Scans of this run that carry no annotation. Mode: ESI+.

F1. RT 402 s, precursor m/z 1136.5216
<pre>
284.1220;268
397.2081;486
496.2754;321
610.3149;363
709.3871;265
825.4362;563
826.4356;286
923.4119;1000
924.4113;451
1136.5195;969
</pre>

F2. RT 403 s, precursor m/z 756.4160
<pre>
133.0857;480
176.0370;1000
201.1231;449
229.1203;360
229.1541;440
244.0942;327
247.0749;683
264.1032;500
344.1816;984
490.1566;771
</pre>

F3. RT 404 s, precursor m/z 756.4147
<pre>
176.0370;721
200.1041;372
201.1231;715
244.0933;342
247.0748;744
264.0997;488
284.1610;321
344.1806;1000
375.1350;414
490.1575;960
</pre>

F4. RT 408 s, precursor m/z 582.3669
<pre>
129.0907;290
133.0871;1000
141.0998;170
146.0948;211
147.1015;291
177.1130;852
186.1235;523
191.1305;422
221.1385;188
235.1557;201
</pre>

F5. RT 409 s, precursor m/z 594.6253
<pre>
124.0798;151
129.0906;198
133.0856;1000
134.0921;137
147.1014;134
177.1135;831
191.1283;227
199.0936;238
221.1377;125
229.1527;153
</pre>

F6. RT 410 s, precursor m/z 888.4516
<pre>
155.0813;124
229.1553;588
230.1558;86
286.1773;276
337.2216;88
344.1846;83
359.1604;364
360.1647;85
383.2288;1000
384.2347;155
</pre>

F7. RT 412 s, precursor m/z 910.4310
<pre>
133.0851;58
177.1082;54
199.1047;58
211.1438;69
229.1542;142
245.1167;92
344.1829;60
428.2102;55
797.3502;130
910.4333;1000
</pre>

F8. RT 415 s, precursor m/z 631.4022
<pre>
129.0945;142
133.0862;1000
147.1034;193
152.0578;127
175.1092;116
177.1124;730
191.1268;374
205.1406;131
221.1383;206
229.1534;202
</pre>

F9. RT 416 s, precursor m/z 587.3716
<pre>
103.0754;157
129.0897;172
133.0863;1000
147.0995;235
177.1111;797
191.1282;296
221.1371;183
244.1254;171
479.2820;164
558.0148;254
</pre>

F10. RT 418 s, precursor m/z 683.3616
<pre>
133.0857;98
177.1124;67
191.1287;24
213.0877;113
230.1136;1000
231.1168;106
242.1032;24
327.1939;22
329.1806;29
355.1858;97
</pre>

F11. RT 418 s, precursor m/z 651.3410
<pre>
133.0845;138
184.1054;152
212.1024;491
229.1553;1000
230.1561;152
244.1313;326
245.1297;134
309.1449;126
309.1792;143
440.2498;131
</pre>

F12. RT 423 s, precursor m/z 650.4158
<pre>
101.0612;151
131.0673;107
133.0859;1000
147.1009;270
177.1117;359
191.1261;134
212.1034;127
229.1512;473
244.1283;479
440.2452;141
</pre>

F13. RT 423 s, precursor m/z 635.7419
<pre>
131.0896;231
133.0871;1000
147.1010;328
161.1216;143
173.0942;119
177.1125;733
191.1273;308
229.1549;203
357.1825;129
537.3204;114
</pre>

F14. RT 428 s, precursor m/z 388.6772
<pre>
136.0751;489
159.0755;132
185.0939;116
188.0730;125
197.1291;803
203.1034;1000
204.1040;104
225.1202;162
294.1447;93
340.1461;110
</pre>

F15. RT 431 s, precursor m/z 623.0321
<pre>
331.9547;126
393.9712;202
413.9765;129
415.9726;138
455.9858;183
475.9950;224
477.9888;360
540.0052;967
558.0162;334
623.0312;1000
</pre>

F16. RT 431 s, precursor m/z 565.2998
<pre>
133.0851;258
191.1291;97
193.0966;540
213.0865;178
221.0924;294
226.1182;378
230.1131;1000
231.1164;105
446.2028;132
468.2458;177
</pre>

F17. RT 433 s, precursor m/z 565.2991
<pre>
133.0850;265
177.1115;199
193.0955;702
194.1015;207
213.0875;304
221.0903;382
226.1186;421
230.1143;1000
446.2033;210
468.2425;223
</pre>

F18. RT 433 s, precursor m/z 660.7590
<pre>
129.0903;200
133.0870;1000
143.1082;191
147.1015;186
171.0999;162
177.1109;603
195.1226;164
203.1074;173
230.1159;200
657.2858;156
</pre>

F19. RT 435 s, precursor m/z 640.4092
<pre>
102.0681;214
129.0910;222
133.0848;715
147.1032;226
177.1127;621
221.1378;189
229.1532;190
263.1388;240
360.1943;1000
361.1971;218
</pre>

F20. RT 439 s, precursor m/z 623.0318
<pre>
331.9528;116
393.9700;246
413.9773;158
455.9871;245
475.9922;250
477.9882;422
540.0048;1000
541.0065;133
558.0163;318
623.0305;949
</pre>

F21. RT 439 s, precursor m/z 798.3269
<pre>
133.0849;68
177.1103;99
229.1555;77
244.1273;107
453.1851;75
459.1834;675
460.1890;126
574.2103;150
711.2930;80
798.3254;1000
</pre>

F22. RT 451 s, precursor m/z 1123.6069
<pre>
295.1633;478
344.1825;593
345.1827;263
392.2195;404
472.2410;321
511.2896;436
539.2844;1000
540.2898;347
583.3281;407
652.3713;642
</pre>

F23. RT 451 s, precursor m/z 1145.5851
<pre>
173.0582;65
317.1274;72
326.2052;82
341.1891;63
508.2572;68
512.1711;65
561.1835;69
579.2704;75
584.2731;65
1145.5789;1000
</pre>

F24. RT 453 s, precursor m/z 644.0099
<pre>
115.0840;64
136.0713;59
177.1121;60
191.1275;75
230.1409;195
244.1270;58
245.1144;93
284.1267;65
437.1915;1000
438.1953;451
</pre>

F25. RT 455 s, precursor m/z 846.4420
<pre>
119.0851;615
120.0888;49
135.0804;237
136.0837;43
147.0666;56
281.1389;166
282.1418;45
415.2108;556
416.2142;155
437.1928;1000
</pre>

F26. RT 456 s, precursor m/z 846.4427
<pre>
119.0851;418
120.0881;41
129.0569;35
133.0667;30
135.0797;232
147.0647;55
281.1387;143
415.2134;365
416.2168;118
437.1924;1000
</pre>

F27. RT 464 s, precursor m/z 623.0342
<pre>
393.9707;235
413.9774;148
415.9718;151
455.9877;199
475.9939;254
477.9888;413
540.0065;1000
541.0085;164
558.0169;360
623.0324;963
</pre>

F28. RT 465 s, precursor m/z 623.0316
<pre>
331.9548;132
393.9689;208
413.9763;147
455.9867;179
475.9930;230
477.9896;418
540.0054;985
541.0061;138
558.0170;344
623.0292;1000
</pre>

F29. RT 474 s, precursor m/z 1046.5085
<pre>
123.0819;60
208.0629;49
244.1322;58
245.1119;141
399.1699;64
441.1862;53
472.2080;52
550.2569;58
581.3105;61
1046.5148;1000
</pre>

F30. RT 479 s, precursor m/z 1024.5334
<pre>
245.1132;452
295.1638;595
373.1739;237
392.2202;1000
511.2911;386
539.2874;836
540.2880;276
583.3226;469
652.3707;527
780.4352;229
</pre>

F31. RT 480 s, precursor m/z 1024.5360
<pre>
245.1112;685
295.1648;629
392.2150;510
393.2200;276
511.2896;214
539.2835;1000
540.2941;369
583.3230;562
652.3718;496
653.3693;207
</pre>

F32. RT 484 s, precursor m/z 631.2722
<pre>
184.0790;323
220.1523;92
229.0976;1000
229.1495;178
230.0983;237
240.0904;148
241.0838;143
258.1137;214
276.1180;174
485.1982;108
</pre>

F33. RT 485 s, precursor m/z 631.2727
<pre>
130.0604;93
184.0764;165
188.0702;92
229.0990;1000
230.1017;138
241.0817;292
255.1512;76
257.0891;75
258.1063;302
276.1167;88
</pre>

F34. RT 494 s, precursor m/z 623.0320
<pre>
393.9698;231
413.9778;139
415.9730;160
455.9871;195
475.9929;235
477.9885;427
540.0057;1000
541.0083;126
558.0181;341
623.0323;939
</pre>

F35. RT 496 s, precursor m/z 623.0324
<pre>
331.9528;135
393.9695;220
413.9773;147
415.9741;147
455.9861;190
475.9922;235
477.9898;374
540.0050;1000
558.0154;350
623.0315;989
</pre>

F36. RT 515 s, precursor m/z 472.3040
<pre>
102.0541;51
142.0948;48
184.0730;54
191.0599;65
226.0701;47
241.0948;56
397.2694;48
454.2964;95
455.2980;71
472.3012;1000
</pre>

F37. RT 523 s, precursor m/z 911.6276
<pre>
147.0752;50
169.1274;55
183.1499;70
229.1548;60
244.1277;57
453.2025;50
455.2715;65
502.2457;60
909.4583;82
911.6255;1000
</pre>

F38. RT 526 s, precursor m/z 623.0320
<pre>
331.9532;134
393.9702;199
413.9764;127
415.9708;140
455.9873;195
475.9922;217
477.9889;404
540.0049;1000
558.0151;334
623.0304;989
</pre>

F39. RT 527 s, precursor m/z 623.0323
<pre>
331.9526;134
393.9705;253
413.9755;145
415.9707;161
455.9879;201
475.9953;215
477.9893;386
540.0058;954
558.0156;370
623.0311;1000
</pre>

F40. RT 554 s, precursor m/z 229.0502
<pre>
116.1056;71
139.1160;76
148.0890;181
149.0822;70
172.0842;69
183.0925;1000
184.0595;73
184.0922;108
189.1108;167
227.1399;81
</pre>

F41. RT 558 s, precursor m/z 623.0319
<pre>
331.9536;110
393.9698;217
413.9778;133
415.9725;156
455.9875;205
475.9939;232
477.9895;379
540.0069;996
558.0176;342
623.0333;1000
</pre>

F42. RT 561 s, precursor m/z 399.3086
<pre>
166.0904;34
179.0896;30
185.0736;36
194.0911;39
213.1438;34
254.0957;30
291.1629;36
336.2313;123
352.2060;31
399.3071;1000
</pre>

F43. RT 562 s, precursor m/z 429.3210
<pre>
121.1021;67
137.0726;77
153.0034;61
171.0156;157
179.0442;45
198.1097;51
249.1612;76
319.2935;49
387.1996;48
429.3174;1000
</pre>

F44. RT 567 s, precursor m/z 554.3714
<pre>
174.1527;107
186.1205;110
233.1784;126
296.2956;97
313.2053;94
355.2814;117
389.2529;214
447.2868;153
551.6254;206
554.3699;1000
</pre>

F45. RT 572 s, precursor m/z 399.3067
<pre>
95.0890;45
123.1174;42
185.0753;47
204.0546;44
249.1711;42
251.1457;60
283.2635;48
291.1732;126
336.2271;124
399.3060;1000
</pre>

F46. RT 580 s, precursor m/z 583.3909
<pre>
117.0920;100
175.1309;158
313.1986;90
325.2159;86
389.2518;212
421.2495;86
427.2584;107
447.2924;128
558.0125;298
583.3885;1000
</pre>

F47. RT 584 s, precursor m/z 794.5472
<pre>
132.1027;258
439.2057;104
495.2649;648
496.2670;197
551.3295;1000
552.3344;328
607.3920;906
608.3973;342
663.4549;562
664.4575;357
</pre>

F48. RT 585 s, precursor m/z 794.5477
<pre>
132.1021;174
439.2032;98
495.2656;733
496.2683;197
551.3280;1000
552.3319;314
607.3922;927
608.3934;301
663.4544;547
664.4561;275
</pre>

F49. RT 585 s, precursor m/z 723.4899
<pre>
495.2646;438
496.2682;129
551.3256;491
552.3315;171
607.3891;356
608.3927;127
663.4515;171
664.4554;92
685.4342;1000
686.4368;249
</pre>

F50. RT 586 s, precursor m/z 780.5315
<pre>
116.0701;159
118.0845;177
495.2625;913
496.2683;343
551.3291;984
552.3286;444
607.3909;1000
608.3948;435
663.4545;572
664.4562;271
</pre>

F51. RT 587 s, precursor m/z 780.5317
<pre>
118.0864;223
439.2099;96
495.2640;709
496.2703;279
551.3304;772
552.3301;413
607.3909;1000
608.3932;247
663.4532;715
664.4556;327
</pre>

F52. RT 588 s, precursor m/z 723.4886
<pre>
495.2645;563
496.2679;186
551.3276;611
552.3306;218
607.3887;484
608.3927;202
663.4517;251
664.4542;110
685.4334;1000
686.4363;249
</pre>

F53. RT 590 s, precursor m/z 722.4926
<pre>
439.2029;165
495.2651;875
496.2682;266
551.3270;1000
552.3304;342
607.3893;779
608.3923;316
663.4526;402
664.4557;174
685.4341;864
</pre>

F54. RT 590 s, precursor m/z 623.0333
<pre>
393.9700;189
413.9768;158
415.9754;146
455.9877;203
475.9951;196
477.9896;332
540.0073;942
541.0096;99
558.0172;297
623.0333;1000
</pre>

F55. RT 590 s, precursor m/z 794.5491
<pre>
132.1020;141
439.2015;78
495.2656;772
496.2690;223
551.3281;992
552.3307;338
607.3894;1000
608.3939;392
663.4538;625
664.4558;278
</pre>

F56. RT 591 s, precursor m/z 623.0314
<pre>
331.9543;129
393.9724;188
413.9766;134
415.9723;126
455.9882;173
475.9958;215
477.9898;363
540.0070;924
558.0190;305
623.0331;1000
</pre>

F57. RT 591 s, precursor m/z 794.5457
<pre>
132.1019;205
495.2659;733
496.2703;249
551.3284;1000
552.3326;367
607.3911;914
608.3945;328
609.3984;98
663.4552;661
664.4581;280
</pre>

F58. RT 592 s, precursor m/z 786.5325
<pre>
124.0875;1000
125.0833;271
495.2635;145
496.2697;64
551.3296;232
552.3279;73
607.3920;188
608.3922;66
663.4525;90
664.4584;61
</pre>

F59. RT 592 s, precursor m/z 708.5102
<pre>
244.1319;170
439.2077;249
495.2655;1000
496.2688;435
551.3303;991
552.3332;368
607.3915;833
608.3947;250
663.4518;484
664.4600;161
</pre>

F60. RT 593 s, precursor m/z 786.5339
<pre>
124.0873;1000
125.0827;306
495.2661;215
496.2697;67
551.3297;239
552.3304;76
553.3405;40
607.3877;185
608.3943;70
663.4545;97
</pre>

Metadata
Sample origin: Staphylococcus aureus
MS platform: maXis
Extract: methanol-water (4:1)
Treatment: monoculture
Material: culture XAD16 extract
Setting: anaerobic
Medium: BHI with XAD16
Strain: JE2
Method: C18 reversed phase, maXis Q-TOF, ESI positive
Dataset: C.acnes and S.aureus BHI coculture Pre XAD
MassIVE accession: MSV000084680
